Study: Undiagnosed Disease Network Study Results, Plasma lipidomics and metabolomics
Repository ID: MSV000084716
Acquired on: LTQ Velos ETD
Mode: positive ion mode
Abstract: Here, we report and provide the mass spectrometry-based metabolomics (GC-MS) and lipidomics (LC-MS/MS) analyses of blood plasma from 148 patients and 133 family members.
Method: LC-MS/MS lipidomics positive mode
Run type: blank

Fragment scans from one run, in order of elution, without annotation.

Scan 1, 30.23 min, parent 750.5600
250.983:10 347.272:8 401.270:10 415.884:13 417.179:12 446.499:11 451.287:8 479.307:9 482.284:11 558.143:16 580.179:13 586.726:14 606.386:9 607.330:10 614.260:41 616.391:9 630.376:13 636.311:8 657.763:9 662.617:16 663.485:29 665.020:62 665.824:31 687.599:14 690.448:54 691.453:29 692.426:39 693.529:13 705.414:9 715.622:22 716.422:13 719.046:8 732.408:100 733.593:36 741.626:24 742.565:10

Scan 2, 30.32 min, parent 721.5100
105.979:16 113.931:16 123.041:46 137.058:28 178.065:19 181.083:70 184.170:21 197.077:39 211.093:33 255.120:44 269.138:24 305.958:17 329.033:18 334.756:16 343.138:21 357.146:81 360.766:16 371.163:100 372.164:42 400.395:19 471.112:20 592.937:18 595.338:32 605.376:27 652.837:18 717.856:20

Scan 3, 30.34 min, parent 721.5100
253.104:16 383.232:15 443.362:24 489.427:19 499.264:15 515.349:15 517.478:16 527.205:17 531.127:22 533.265:24 547.225:17 561.356:23 585.412:39 589.372:23 591.374:28 595.334:35 605.294:20 607.449:16 633.389:33 634.496:20 636.236:25 643.471:15 645.534:18 647.395:37 660.560:33 661.350:96 662.473:19 663.372:29 665.431:18 675.680:20 678.564:15 685.541:40 686.584:33 702.495:78 703.631:100 704.580:26

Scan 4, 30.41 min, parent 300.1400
83.083:6 98.069:25 123.106:8 139.056:9 143.997:4 166.040:12 167.905:29 171.013:5 172.078:8 180.087:33 197.230:15 211.242:24 225.020:5 240.086:20 258.105:13 259.290:10 264.017:8 265.270:16 271.060:25 272.128:19 282.180:45 283.111:100

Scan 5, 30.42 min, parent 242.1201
88.011:3 95.999:5 98.118:6 106.110:4 112.947:5 123.034:2 127.152:4 133.097:4 134.860:2 135.926:5 139.126:4 140.140:4 141.125:2 142.125:8 143.058:4 153.103:11 154.935:10 158.962:3 160.036:2 163.126:3 169.192:27 182.019:94 183.152:11 196.225:18 199.906:21 205.111:13 207.115:2 214.108:10 224.146:100 225.204:23 227.177:2

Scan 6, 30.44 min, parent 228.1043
62.953:2 84.086:7 96.085:3 100.115:2 109.947:17 111.031:7 112.092:9 113.999:6 115.081:4 124.054:3 126.060:3 133.929:3 136.170:6 149.955:4 152.044:12 153.068:11 154.113:6 155.160:4 156.111:3 166.167:4 167.031:4 168.128:31 169.070:31 170.024:54 171.095:5 175.175:11 182.169:60 186.055:25 186.975:60 192.125:42 193.112:3 199.080:6 200.078:16 204.934:4 210.086:100 211.076:71

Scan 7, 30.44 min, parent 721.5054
123.042:73 137.056:34 148.992:17 181.084:41 188.019:20 195.099:59 197.078:37 220.235:19 237.110:27 254.736:20 267.123:31 269.139:25 279.161:20 313.813:24 317.061:20 328.056:23 357.147:96 371.163:100 372.164:48 373.154:28 385.180:34 438.280:26 454.110:20 469.199:24 487.904:19 488.859:20 532.894:19 544.205:25 544.460:24 595.330:27 605.373:47

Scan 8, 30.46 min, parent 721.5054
255.142:17 283.232:14 371.108:17 373.183:18 387.271:18 403.042:21 443.073:15 445.307:17 459.237:12 475.321:19 489.342:17 513.061:19 527.174:17 533.400:18 535.298:12 561.042:18 574.257:14 575.433:20 591.271:44 595.354:79 603.383:17 605.180:18 633.419:29 636.194:34 636.957:23 647.506:23 658.416:17 661.495:99 662.593:33 663.468:51 685.314:27 686.658:16 702.546:43 703.588:100 704.501:27 712.135:13

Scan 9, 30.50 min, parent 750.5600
123.042:83 170.106:49 190.119:58 298.683:53 471.513:56 507.119:55 587.311:59 631.487:55 657.952:59 750.557:100

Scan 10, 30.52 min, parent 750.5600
272.300:8 382.239:8 387.065:10 422.918:13 446.173:8 454.332:9 522.400:11 562.448:11 564.404:10 577.226:8 587.363:9 588.306:9 614.280:20 630.450:11 634.308:14 648.492:13 657.254:9 659.092:8 660.578:14 663.529:36 665.138:45 673.585:11 676.341:16 687.474:11 688.865:9 690.223:40 691.048:15 692.144:84 693.390:22 704.341:13 707.207:8 714.557:16 715.404:24 731.785:18 732.509:100 733.607:45

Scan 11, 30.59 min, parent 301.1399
83.112:7 107.132:6 155.150:7 159.117:21 165.898:5 171.173:9 188.196:17 189.128:29 197.142:27 199.180:8 237.110:17 238.877:6 240.134:100 243.119:35 245.106:100 252.982:5 254.081:9 255.240:34 256.953:31 259.126:12 265.283:67 266.139:6 283.225:81 284.236:26

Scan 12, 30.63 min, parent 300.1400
85.942:3 98.028:7 105.970:10 110.111:16 112.111:6 114.034:7 123.037:14 124.868:4 138.075:8 167.960:48 196.122:22 197.236:6 200.220:9 205.258:15 218.106:9 222.765:8 227.102:14 238.143:4 240.162:15 240.860:14 245.080:24 258.322:8 259.038:7 282.255:49 283.202:100

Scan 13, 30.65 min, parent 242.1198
83.052:2 84.107:2 98.026:18 105.121:5 105.960:6 113.120:3 114.107:2 123.129:9 128.072:8 139.037:4 142.167:3 149.006:3 153.038:5 154.104:2 154.858:5 156.042:2 158.924:2 160.039:5 162.109:4 164.124:3 169.091:24 170.191:5 179.957:5 181.987:100 183.001:15 183.974:11 199.138:5 200.028:22 205.162:7 206.190:2 207.142:2 213.132:2 214.232:9 224.191:92 225.066:21

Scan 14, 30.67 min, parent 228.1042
74.036:3 98.118:3 112.127:9 114.138:2 125.981:4 128.053:4 134.011:2 136.983:4 139.004:3 140.992:7 151.104:6 151.947:6 155.030:4 156.103:2 167.090:5 167.997:61 169.039:25 169.985:55 174.085:4 175.169:16 182.150:26 186.974:38 192.093:41 193.158:29 196.165:9 200.117:4 205.091:2 210.195:100 211.122:67 223.043:6 224.014:3

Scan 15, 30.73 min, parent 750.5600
112.076:37 251.951:39 260.007:46 294.966:42 374.188:36 441.219:35 607.388:54 692.323:68 710.543:47 750.557:100

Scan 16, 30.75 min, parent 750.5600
234.109:13 326.025:16 362.033:17 417.339:28 422.104:13 438.045:12 444.368:19 521.182:13 540.412:13 587.319:15 590.379:17 613.989:53 616.568:14 617.912:13 632.197:15 662.395:13 663.359:53 664.350:12 665.208:36 675.958:15 687.637:16 690.392:50 691.326:36 692.362:100 693.340:23 706.478:12 707.526:16 714.459:47 715.626:21 720.064:14 723.474:13 731.860:24 732.573:86 733.548:60 740.905:15 741.895:31

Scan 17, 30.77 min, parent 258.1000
98.133:7 113.084:6 123.109:3 136.892:11 138.076:3 149.161:2 152.945:3 158.018:4 159.966:3 163.998:3 167.130:9 170.037:7 174.120:2 176.047:4 181.073:11 182.192:4 184.159:6 190.072:7 191.091:7 193.083:4 194.959:5 197.922:36 200.182:9 210.131:5 212.167:14 213.125:3 213.936:5 216.065:9 217.099:16 217.932:7 220.199:5 222.205:6 223.198:3 226.112:6 240.017:84 241.186:100

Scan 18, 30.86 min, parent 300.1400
84.026:2 97.972:2 106.045:12 132.125:3 137.061:6 154.064:7 159.134:10 170.181:5 183.055:3 197.088:6 208.192:4 209.055:8 212.895:4 228.099:5 229.016:5 236.016:3 240.217:7 241.192:18 245.070:8 250.190:4 256.995:9 263.872:17 265.134:7 272.304:12 276.992:3 282.163:31 283.153:25 300.137:100

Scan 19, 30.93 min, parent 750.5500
111.946:83 127.146:82 141.956:81 193.151:75 370.268:85 412.270:88 456.521:83 531.396:82 549.485:74 551.687:98 716.407:100

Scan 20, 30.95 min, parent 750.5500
332.237:7 402.008:8 451.417:8 477.413:8 503.433:9 518.335:8 561.950:14 576.420:14 577.260:9 578.600:8 598.837:10 604.374:8 605.523:11 607.479:8 614.205:32 615.127:22 662.496:14 663.404:20 665.099:41 668.438:9 687.510:18 688.754:8 690.303:36 691.348:17 692.380:39 693.413:14 705.622:12 706.915:9 712.321:8 714.330:18 715.525:9 718.483:7 723.653:8 732.493:100 733.600:40 740.362:7

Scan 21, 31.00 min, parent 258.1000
76.048:4 89.998:4 98.075:9 111.031:12 112.119:6 123.119:5 128.113:12 139.836:8 141.051:11 154.050:5 155.193:4 156.040:11 157.942:17 171.143:11 182.224:8 184.097:12 185.072:22 186.053:16 190.013:4 197.938:15 199.070:20 200.025:9 201.107:4 202.122:5 211.853:24 213.040:5 214.198:6 215.087:11 216.120:16 216.947:7 217.966:10 223.078:11 225.155:7 235.934:4 240.218:100 241.155:89

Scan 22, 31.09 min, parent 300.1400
100.929:5 110.986:7 114.150:8 121.107:17 148.085:17 152.154:28 163.071:5 165.873:5 168.097:21 171.103:36 190.016:4 200.146:11 237.251:12 239.962:57 241.019:6 244.989:7 255.253:10 258.195:36 265.254:33 267.242:20 271.095:5 282.228:58 283.240:100

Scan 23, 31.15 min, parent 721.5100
123.042:51 137.057:52 181.082:50 195.100:54 197.078:53 211.095:67 224.884:31 255.119:50 264.055:27 269.138:34 276.738:24 283.750:27 335.349:24 357.147:86 358.991:22 371.164:100 372.167:74 376.372:25 385.181:33 626.110:27

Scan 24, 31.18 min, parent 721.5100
253.142:12 387.209:16 401.274:15 403.251:14 409.245:16 443.269:13 465.326:12 477.253:14 501.350:12 503.361:22 515.302:16 515.955:12 517.253:12 575.511:15 585.217:21 586.102:15 591.249:68 595.414:26 605.179:14 607.393:23 633.439:15 635.511:13 636.459:46 637.148:16 647.375:26 660.766:22 661.435:76 662.429:14 663.394:44 665.480:16 685.501:15 686.694:16 687.451:12 702.526:24 703.601:100 704.519:39

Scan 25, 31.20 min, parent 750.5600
404.211:14 422.842:12 446.397:12 478.965:13 502.465:14 518.300:12 534.638:19 548.367:13 550.343:12 579.640:14 604.528:24 614.237:28 618.197:13 619.735:15 629.600:23 633.912:12 662.899:15 663.549:35 664.841:39 665.909:17 668.345:12 669.311:16 672.388:24 678.070:12 690.534:70 691.385:26 692.384:75 693.425:42 704.560:20 714.103:15 715.374:38 716.450:13 723.633:15 731.492:25 732.587:100 733.604:50

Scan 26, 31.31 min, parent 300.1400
98.012:34 107.922:8 169.074:10 184.995:4 189.140:19 200.992:19 202.084:18 222.280:17 225.200:15 239.995:48 241.039:20 242.141:64 244.992:51 255.212:6 258.103:9 268.202:8 282.218:100 283.049:81

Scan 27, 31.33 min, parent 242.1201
81.004:2 95.088:3 98.050:18 108.078:3 111.012:2 123.970:4 125.103:2 129.024:2 135.153:3 137.987:3 153.080:4 154.132:2 156.118:3 164.146:3 165.120:4 168.117:7 169.099:24 171.208:3 180.228:10 182.137:100 182.969:14 184.126:10 195.137:6 196.220:7 197.223:4 197.891:2 205.911:6 207.262:9 214.166:12 215.188:3 224.124:62 225.185:38

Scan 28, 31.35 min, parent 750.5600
94.855:26 97.885:25 102.127:34 121.057:31 195.998:26 237.866:28 247.925:27 281.042:40 340.173:31 355.736:26 357.146:46 376.243:26 445.329:29 533.641:30 597.426:27 632.878:31 638.314:29 692.293:43 750.563:100

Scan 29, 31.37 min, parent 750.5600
209.024:14 337.197:11 340.047:15 392.306:14 437.419:12 459.441:12 506.303:11 530.587:13 546.698:10 576.323:17 611.384:17 613.467:19 614.728:49 620.583:20 635.122:11 651.082:18 662.462:18 663.521:39 665.117:47 666.086:15 689.511:16 690.444:54 691.689:44 692.384:100 693.212:20 704.443:26 705.653:18 706.656:14 709.407:21 714.545:21 715.358:37 716.555:18 732.490:100 733.455:58 735.506:12 741.377:17

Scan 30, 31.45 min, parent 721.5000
101.077:22 107.966:29 111.900:20 123.042:66 137.057:50 181.084:39 195.100:42 197.077:51 208.029:21 227.920:25 233.911:20 234.276:23 237.107:22 253.142:26 268.968:22 281.351:29 295.155:33 295.854:22 323.989:20 357.148:89 371.163:100 372.163:59 383.199:22 385.187:23 433.445:22 448.113:22 449.548:22 466.158:31 469.200:21 545.308:21 549.303:27 577.534:25 595.336:48 605.378:26 660.787:20 661.439:36
